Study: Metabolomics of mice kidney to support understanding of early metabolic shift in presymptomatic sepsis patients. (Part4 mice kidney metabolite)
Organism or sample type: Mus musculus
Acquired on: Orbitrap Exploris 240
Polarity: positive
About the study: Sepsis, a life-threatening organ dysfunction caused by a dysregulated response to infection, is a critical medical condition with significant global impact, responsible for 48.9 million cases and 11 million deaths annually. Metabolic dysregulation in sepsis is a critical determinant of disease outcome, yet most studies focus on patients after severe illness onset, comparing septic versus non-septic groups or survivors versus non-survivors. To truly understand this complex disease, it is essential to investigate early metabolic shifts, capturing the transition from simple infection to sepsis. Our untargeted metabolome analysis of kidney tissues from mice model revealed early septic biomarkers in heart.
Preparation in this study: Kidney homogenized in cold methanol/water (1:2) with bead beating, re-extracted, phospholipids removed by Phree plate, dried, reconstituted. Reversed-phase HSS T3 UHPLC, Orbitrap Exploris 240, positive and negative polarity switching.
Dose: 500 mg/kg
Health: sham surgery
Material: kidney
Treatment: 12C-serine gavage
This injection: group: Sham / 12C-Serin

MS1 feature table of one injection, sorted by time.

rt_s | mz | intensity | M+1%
466 | 810.327 | 1.1e6 | -
466 | 242.211 | 8.6e5 | -
466 | 811.055 | 8.3e5 | -
466 | 249.149 | 7.6e5 | -
466 | 95.085 | 6.8e5 | -
466 | 743.134 | 6.5e5 | -
466 | 227.212 | 6.5e5 | -
466 | 203.086 | 5.6e5 | -
466 | 812.418 | 5.4e5 | -
466 | 790.954 | 4.7e5 | -
466 | 236.907 | 3.1e5 | -
466 | 109.101 | 1.8e6 | -
466 | 891.256 | 1.2e6 | -
466 | 810.962 | 9.1e5 | -
466 | 743.050 | 7.0e5 | -
466 | 812.779 | 6.4e5 | -
467 | 241.178 | 8.8e5 | -
467 | 617.357 | 4.5e5 | -
467 | 90.977 | 4.3e5 | -
467 | 255.158 | 4.3e5 | -
468 | 195.138 | 3.8e5 | -
468 | 217.144 | 3.4e5 | -
469 | 175.112 | 8.6e5 | -
469 | 346.222 | 7.0e5 | -
469 | 219.138 | 3.3e5 | -
470 | 225.043 | 1.1e6 | -
470 | 170.154 | 7.4e5 | -
470 | 215.164 | 4.4e5 | -
470 | 183.138 | 3.4e5 | -
471 | 265.104 | 9.3e5 | -
471 | 308.171 | 5.0e5 | -
471 | 237.147 | 5.0e5 | -
472 | 317.244 | 6.4e5 | -
472 | 442.338 | 5.3e5 | -
472 | 81.070 | 5.1e5 | -
472 | 102.091 | 2.9e5 | -
472 | 199.180 | 2.2e5 | -
473 | 174.992 | 1.7e6 | -
473 | 534.255 | 1.0e6 | -
473 | 348.990 | 7.9e5 | -
